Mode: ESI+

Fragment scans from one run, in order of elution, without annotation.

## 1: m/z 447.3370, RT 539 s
mz,intensity
91.058,60
93.074,63
95.090,52
105.074,95
107.088,32
119.090,57
131.089,71
133.106,65
143.090,53
145.108,100
147.122,33
155.090,33
157.105,47
159.121,33
171.124,64
183.122,33
185.137,55
197.139,39

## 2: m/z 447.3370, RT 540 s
mz,intensity
91.059,56
93.075,46
95.091,35
105.074,79
107.089,44
119.090,49
131.089,55
133.106,27
143.090,58
145.106,100
147.123,32
157.106,43
159.120,32
169.106,32
171.121,50
183.122,53
185.137,34
195.123,28

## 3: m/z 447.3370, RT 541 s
mz,intensity
91.057,60
93.074,71
95.088,34
105.074,100
107.089,44
119.090,59
131.091,67
133.106,45
143.090,39
145.106,90
157.109,45
159.115,35
169.107,38
171.122,38
173.136,35
183.121,50
185.139,45
197.138,35

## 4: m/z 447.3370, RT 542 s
mz,intensity
91.058,71
93.073,100
95.089,50
105.073,82
107.090,51
119.090,70
131.089,90
133.105,75
143.089,49
145.105,92
155.091,47
157.108,45
159.121,41
171.122,45
183.123,58
185.137,44
197.138,41
199.155,41

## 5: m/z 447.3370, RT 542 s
mz,intensity
91.057,70
93.073,73
95.090,41
105.074,100
107.089,53
119.091,77
131.089,65
133.103,47
143.091,42
145.106,100
155.089,34
157.107,51
159.124,49
169.107,47
171.123,39
183.121,42
185.140,38
197.136,32

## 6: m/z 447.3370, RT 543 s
mz,intensity
91.058,63
93.074,59
95.090,41
105.074,80
107.090,50
119.090,74
131.088,53
133.104,71
143.090,53
145.106,100
147.122,35
157.107,41
159.122,33
171.121,44
183.124,36
195.123,38
197.137,37
211.153,32

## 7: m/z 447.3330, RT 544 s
mz,intensity
91.058,67
93.074,89
105.073,100
107.089,48
119.090,77
131.089,52
133.106,66
143.089,57
145.107,97
147.121,50
157.106,60
159.123,54
169.107,40
171.123,66
183.123,54
185.139,57
195.123,38
209.136,43

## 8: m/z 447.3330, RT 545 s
mz,intensity
91.058,55
93.073,61
95.089,43
105.074,66
107.090,31
119.090,48
129.075,25
131.090,49
133.107,33
143.091,39
145.106,100
157.106,44
159.121,38
169.106,35
171.122,31
185.138,34
197.137,27
211.155,25

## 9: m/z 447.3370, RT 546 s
mz,intensity
79.059,27
91.058,48
93.075,53
105.074,93
107.090,31
117.073,26
119.090,49
131.089,64
133.105,47
143.089,50
145.105,100
155.089,26
157.106,32
159.121,47
169.107,28
171.123,40
185.136,37
197.138,33

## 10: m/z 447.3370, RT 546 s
mz,intensity
91.059,43
93.073,58
95.090,39
105.074,100
107.090,48
117.075,27
119.090,56
131.089,64
133.105,44
143.090,62
145.106,68
147.121,30
157.108,38
159.122,34
169.107,31
183.124,46
185.139,51
197.137,37

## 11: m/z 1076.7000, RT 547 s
mz,intensity
391.281,1
463.261,3
481.281,2
594.360,3
689.513,2
707.444,15
708.454,6
735.507,1
760.521,4
761.530,1
832.520,14
833.519,6
850.526,2
851.530,2
963.617,12
964.621,5
1059.710,1
1076.705,100

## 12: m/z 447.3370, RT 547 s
mz,intensity
91.059,54
93.075,55
95.090,31
105.074,76
107.089,34
117.072,30
119.090,47
131.091,53
133.106,52
143.090,46
145.106,100
157.107,32
159.123,31
171.122,32
183.124,34
185.137,32
197.138,30
211.155,28

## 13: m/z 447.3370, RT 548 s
mz,intensity
91.057,70
93.074,67
105.075,100
107.090,50
117.075,33
119.090,59
129.074,37
131.090,44
133.106,41
143.091,47
145.106,92
147.122,33
157.107,41
159.123,41
169.106,40
171.120,47
183.122,56
211.155,33

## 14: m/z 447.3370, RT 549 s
mz,intensity
91.057,42
93.074,72
105.075,63
107.088,41
119.090,62
131.089,45
133.107,33
143.090,39
145.106,100
147.122,30
157.106,36
159.123,30
169.105,32
171.122,33
173.138,26
183.121,29
185.138,44
197.138,37

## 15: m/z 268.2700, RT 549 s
mz,intensity
69.070,2
71.091,2
84.085,2
86.101,96
87.096,4
87.104,5
140.113,3
142.128,3
156.144,3
268.271,100

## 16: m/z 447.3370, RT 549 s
mz,intensity
91.059,55
93.073,74
95.088,77
105.075,100
107.088,50
119.090,53
121.104,39
131.090,61
133.106,83
143.091,46
145.107,95
147.122,38
155.089,40
157.106,56
159.122,60
171.122,41
183.124,49
185.139,45

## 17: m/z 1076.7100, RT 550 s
mz,intensity
391.278,2
463.260,2
481.269,2
594.360,5
689.489,1
707.443,16
708.446,5
734.519,1
760.526,4
761.524,1
832.520,16
833.525,5
834.555,1
850.537,3
851.532,1
963.620,11
964.618,4
1076.706,100

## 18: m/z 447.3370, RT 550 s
mz,intensity
91.058,52
93.074,54
95.089,40
105.074,77
107.088,39
117.075,40
119.090,56
129.074,32
131.090,72
133.106,51
143.090,57
145.106,100
147.121,39
157.105,54
159.121,53
171.121,46
183.123,39
197.139,33

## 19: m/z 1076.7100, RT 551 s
mz,intensity
391.276,1
463.263,3
481.271,2
594.361,5
707.447,15
708.449,4
709.461,1
721.465,1
760.534,3
762.524,1
818.501,1
832.520,14
833.523,5
850.532,3
963.617,10
964.615,4
965.640,1
1076.707,100

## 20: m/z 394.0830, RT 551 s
mz,intensity
141.981,14
169.980,12
209.118,16
220.007,14
220.988,16
222.950,16
223.958,18
250.950,12
251.957,22
252.963,31
291.974,16
292.984,100
293.996,20
297.062,12
305.991,57
320.007,33
376.069,94
377.072,13

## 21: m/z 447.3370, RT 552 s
mz,intensity
91.058,59
93.074,72
95.089,48
105.075,98
107.090,56
119.089,52
129.074,35
131.089,58
133.107,40
143.090,62
145.106,100
157.107,36
159.122,33
169.107,40
171.121,53
183.123,40
185.138,39
199.154,37

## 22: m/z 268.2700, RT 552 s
mz,intensity
79.057,5
86.100,80
87.104,4
91.057,4
95.085,3
102.096,5
112.081,5
118.076,2
130.085,2
140.110,5
142.127,5
143.092,5
152.074,3
156.148,3
170.161,5
182.121,2
184.187,2
268.271,100

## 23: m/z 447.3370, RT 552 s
mz,intensity
91.058,48
93.073,63
95.088,38
105.074,100
107.088,36
119.090,65
131.088,53
133.107,48
143.091,59
145.106,85
147.121,32
157.105,30
159.122,31
169.108,28
171.122,38
183.124,42
185.138,36
197.138,31

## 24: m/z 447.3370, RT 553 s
mz,intensity
91.057,53
93.072,51
95.089,39
105.073,78
107.089,42
117.075,25
119.090,59
131.090,50
133.105,43
143.090,48
145.106,100
155.092,28
157.106,30
159.121,43
171.122,30
185.136,47
195.122,27
197.137,31

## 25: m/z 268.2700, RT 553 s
mz,intensity
69.075,6
82.098,3
86.101,70
87.102,12
92.062,3
109.082,5
112.078,8
123.116,3
128.067,5
130.083,3
134.982,4
135.082,4
142.081,4
142.127,4
180.097,4
183.123,5
222.953,3
268.271,100

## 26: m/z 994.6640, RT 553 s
mz,intensity
86.100,64
199.186,66
201.130,40
227.183,56
245.194,34
300.165,72
338.239,90
339.245,27
342.212,27
356.251,77
367.244,44
385.254,22
413.249,100
451.327,44
469.338,50
481.312,21
526.326,22
657.425,37

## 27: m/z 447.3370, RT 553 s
mz,intensity
91.058,59
93.075,51
95.090,53
105.074,74
107.091,39
119.089,81
131.090,55
133.106,43
143.090,55
145.107,100
157.106,37
159.123,50
169.106,29
171.123,50
183.123,28
185.138,41
195.122,33
197.138,41

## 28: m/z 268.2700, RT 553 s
mz,intensity
69.077,8
86.101,66
91.060,4
93.076,8
95.088,6
129.074,7
138.952,7
140.109,7
143.093,4
148.097,4
154.131,7
156.146,4
156.159,5
157.105,7
167.091,4
170.157,7
182.157,4
268.270,100

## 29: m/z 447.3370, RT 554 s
mz,intensity
91.059,49
93.073,62
95.090,50
105.073,90
107.089,35
119.090,58
121.105,35
131.090,58
133.106,47
143.089,57
145.106,100
147.121,36
157.105,45
159.121,41
169.107,34
171.121,39
183.123,33
197.137,39

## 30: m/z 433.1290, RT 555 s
mz,intensity
138.999,10
139.969,13
141.980,9
209.112,10
220.986,16
242.041,11
252.961,15
291.974,28
292.982,45
293.986,12
297.061,8
305.992,37
306.999,11
334.022,16
376.069,100
377.075,21
378.063,11
392.101,20

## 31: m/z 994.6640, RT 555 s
mz,intensity
86.099,60
199.185,55
201.131,54
227.183,49
245.191,26
283.208,24
300.164,53
338.242,61
342.208,24
356.247,96
357.319,32
413.250,100
441.303,23
442.313,24
451.330,49
469.336,68
582.422,31
657.423,48

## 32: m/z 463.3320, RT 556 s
mz,intensity
91.059,59
93.074,61
95.088,35
105.075,100
107.090,45
119.090,69
129.073,32
131.089,49
133.105,27
143.091,45
145.105,72
147.121,42
157.108,45
159.122,47
181.105,34
185.139,50
195.120,33
225.170,32

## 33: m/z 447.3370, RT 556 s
mz,intensity
91.057,89
93.074,59
95.090,41
105.074,65
107.089,44
117.074,30
119.089,62
131.089,49
133.105,50
135.119,30
143.091,63
145.105,100
157.107,56
159.122,32
169.104,37
183.123,40
185.138,51
195.121,44

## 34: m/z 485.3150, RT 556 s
mz,intensity
98.075,17
133.103,17
154.131,17
166.074,19
365.100,17
374.095,39
376.093,45
382.034,29
382.054,17
382.059,14
384.052,19
384.145,16
443.159,65
444.149,37
458.167,13
467.149,100
468.154,66
485.316,17

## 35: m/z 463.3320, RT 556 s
mz,intensity
91.058,100
93.073,54
95.089,37
105.073,82
107.089,46
119.090,56
121.104,29
129.071,41
131.089,47
143.091,60
145.104,73
157.105,36
169.104,50
183.122,35
185.136,30
197.138,43
199.151,41
211.152,29

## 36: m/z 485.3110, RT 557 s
mz,intensity
194.062,12
271.172,9
350.081,7
374.087,53
375.098,16
376.099,11
379.128,11
382.049,10
395.042,10
409.164,11
410.159,15
426.113,8
429.140,7
443.150,84
444.162,14
445.128,12
467.149,100
468.151,32

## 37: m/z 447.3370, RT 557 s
mz,intensity
91.058,63
93.074,85
95.090,41
105.073,96
107.088,56
117.074,46
119.091,58
121.106,35
131.090,73
133.106,59
143.090,67
145.105,100
159.121,41
171.121,56
183.122,59
185.136,45
197.138,44
406.114,44

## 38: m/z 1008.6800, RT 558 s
mz,intensity
86.100,36
199.186,49
201.129,34
227.182,60
229.126,25
245.191,20
283.208,13
324.224,69
328.198,42
342.227,100
395.274,15
437.309,38
441.284,46
455.317,59
456.321,11
554.377,13
568.407,25
685.464,24

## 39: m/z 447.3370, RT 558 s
mz,intensity
91.058,63
93.074,54
105.074,83
107.089,48
119.091,45
131.090,65
133.107,36
143.089,33
145.106,100
147.122,35
157.106,52
159.121,48
171.122,33
183.122,42
185.138,38
197.136,35
390.088,61
406.119,58

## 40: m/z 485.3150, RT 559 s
mz,intensity
160.077,7
166.073,8
194.075,6
291.009,11
318.009,8
350.091,7
374.093,14
375.079,7
376.115,7
382.044,22
383.044,7
409.162,9
443.149,100
444.126,9
444.159,27
467.150,80
468.153,34
483.146,8

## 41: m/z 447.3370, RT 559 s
mz,intensity
91.058,59
93.073,34
105.074,100
119.091,43
131.091,67
133.105,59
143.090,50
145.107,90
147.121,38
155.089,33
157.107,35
159.121,51
169.105,34
171.121,39
185.138,33
195.123,31
390.086,76
406.118,82

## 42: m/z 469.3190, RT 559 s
mz,intensity
95.086,8
121.098,11
130.052,6
147.125,8
158.950,14
195.074,9
214.117,9
222.191,7
235.065,9
257.165,9
308.309,6
311.117,8
334.022,24
366.183,8
405.121,12
427.249,9
428.101,100
428.147,10

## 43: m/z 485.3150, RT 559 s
mz,intensity
91.059,12
103.044,10
118.062,11
145.104,8
201.144,11
310.069,19
350.086,19
374.095,20
376.088,12
382.044,16
410.165,9
443.149,99
444.157,29
445.141,13
467.146,100
468.153,15
469.138,19
485.311,16

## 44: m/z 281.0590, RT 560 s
mz,intensity
79.056,26
88.075,13
93.074,28
95.092,12
97.068,19
97.103,12
105.068,14
107.088,16
109.105,23
116.069,12
178.970,15
180.092,14
191.010,13
205.020,21
207.009,13
240.948,15
248.992,100
265.030,44

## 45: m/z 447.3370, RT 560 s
mz,intensity
91.057,46
93.073,48
95.090,41
105.074,100
117.075,37
119.090,78
121.105,36
131.088,65
133.107,59
143.091,49
145.106,94
157.106,41
159.122,45
183.121,42
292.980,36
305.988,39
390.086,92
406.117,76

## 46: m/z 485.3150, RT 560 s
mz,intensity
70.067,11
116.058,13
133.105,8
152.056,10
166.080,17
172.137,11
176.058,11
291.001,12
350.089,9
374.091,31
375.096,17
376.104,27
409.164,13
423.172,11
443.148,68
444.148,12
467.156,100
468.152,27

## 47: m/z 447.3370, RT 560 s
mz,intensity
91.059,41
93.074,52
95.089,42
105.074,83
107.089,41
119.089,36
131.088,64
133.107,42
143.091,36
145.106,100
147.121,46
157.106,38
159.123,39
169.105,39
185.138,46
305.992,40
390.088,51
406.118,92

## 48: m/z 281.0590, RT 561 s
mz,intensity
67.058,11
69.071,9
81.073,14
83.089,11
93.072,20
95.087,11
109.104,13
111.084,16
178.971,11
179.007,11
191.008,25
205.020,45
207.039,9
222.944,11
248.996,100
249.996,15
250.976,39
252.952,10

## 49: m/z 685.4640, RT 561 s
mz,intensity
86.099,88
183.121,10
185.170,27
199.187,100
201.131,68
202.130,15
213.167,8
227.181,84
229.127,17
245.192,13
254.243,14
267.246,10
295.251,7
296.210,14
324.210,6
328.196,34
342.212,21
441.282,6

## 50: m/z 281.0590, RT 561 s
mz,intensity
69.074,15
79.058,17
81.076,24
83.090,18
91.058,24
93.072,41
95.090,22
107.091,25
178.972,43
179.008,17
191.008,22
194.966,19
205.021,53
240.274,16
248.996,72
249.996,15
250.976,100
267.004,17

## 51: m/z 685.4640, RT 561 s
mz,intensity
86.100,92
154.164,20
185.172,26
199.187,100
200.191,14
201.128,68
215.109,10
227.183,90
229.128,12
245.189,13
267.250,19
281.231,13
296.202,15
328.195,33
342.211,23
396.264,16
413.284,12
441.286,22

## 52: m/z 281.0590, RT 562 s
mz,intensity
67.058,23
79.057,46
81.073,82
83.090,74
93.073,70
95.090,40
97.070,36
97.105,35
100.081,23
107.090,41
121.107,26
178.973,32
191.006,25
205.026,28
222.942,33
248.996,100
249.998,33
250.975,65

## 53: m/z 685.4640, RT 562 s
mz,intensity
86.100,81
121.016,6
154.163,6
182.106,9
185.167,30
199.185,100
200.189,13
201.128,66
213.164,13
215.107,10
227.179,73
229.125,16
245.190,7
267.247,8
296.199,7
328.200,15
342.211,13
441.286,10

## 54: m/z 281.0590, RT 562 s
mz,intensity
69.073,87
77.039,29
79.058,53
81.073,94
81.091,45
83.089,71
91.056,52
93.074,100
95.088,53
97.068,44
97.105,53
107.090,48
109.107,28
111.084,36
121.104,31
205.024,23
248.997,41
250.977,46

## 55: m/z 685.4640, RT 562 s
mz,intensity
86.100,53
154.161,6
183.121,6
185.169,14
187.115,6
199.188,100
200.184,10
201.129,35
202.133,6
213.175,7
215.109,10
227.182,53
229.127,13
245.193,17
267.246,8
296.185,5
328.194,19
342.218,15

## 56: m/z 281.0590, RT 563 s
mz,intensity
67.058,23
69.074,73
72.087,18
77.042,26
79.057,91
81.074,100
83.090,81
91.057,50
93.074,67
95.089,66
97.068,55
97.105,34
100.079,25
107.089,43
109.106,36
111.085,23
121.105,28
135.122,26

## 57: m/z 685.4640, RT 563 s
mz,intensity
85.054,5
86.100,61
183.115,17
185.171,9
199.186,100
201.127,43
213.166,10
215.112,6
227.181,56
228.186,13
229.125,20
245.190,7
267.253,7
283.182,6
295.249,9
296.207,11
328.199,13
395.278,6

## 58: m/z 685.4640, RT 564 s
mz,intensity
86.101,49
154.161,9
185.171,12
187.115,6
199.185,100
200.195,8
201.129,62
213.167,7
215.113,7
227.184,61
228.180,8
229.121,15
245.193,10
267.249,11
295.247,6
296.209,7
328.193,19
342.212,11

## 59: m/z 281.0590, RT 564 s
mz,intensity
67.057,30
69.073,64
77.042,34
79.058,52
81.074,66
83.088,100
86.064,18
91.059,43
93.073,83
95.090,78
97.069,41
97.106,63
100.079,23
107.085,28
109.106,20
111.084,19
121.104,57
135.119,28

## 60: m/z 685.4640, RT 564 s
mz,intensity
86.100,69
183.116,16
185.172,12
187.109,7
199.187,100
200.185,9
201.129,48
202.130,6
213.163,9
215.106,11
227.182,45
229.124,11
230.125,6
245.191,11
267.257,11
328.196,19
342.217,8
395.275,15
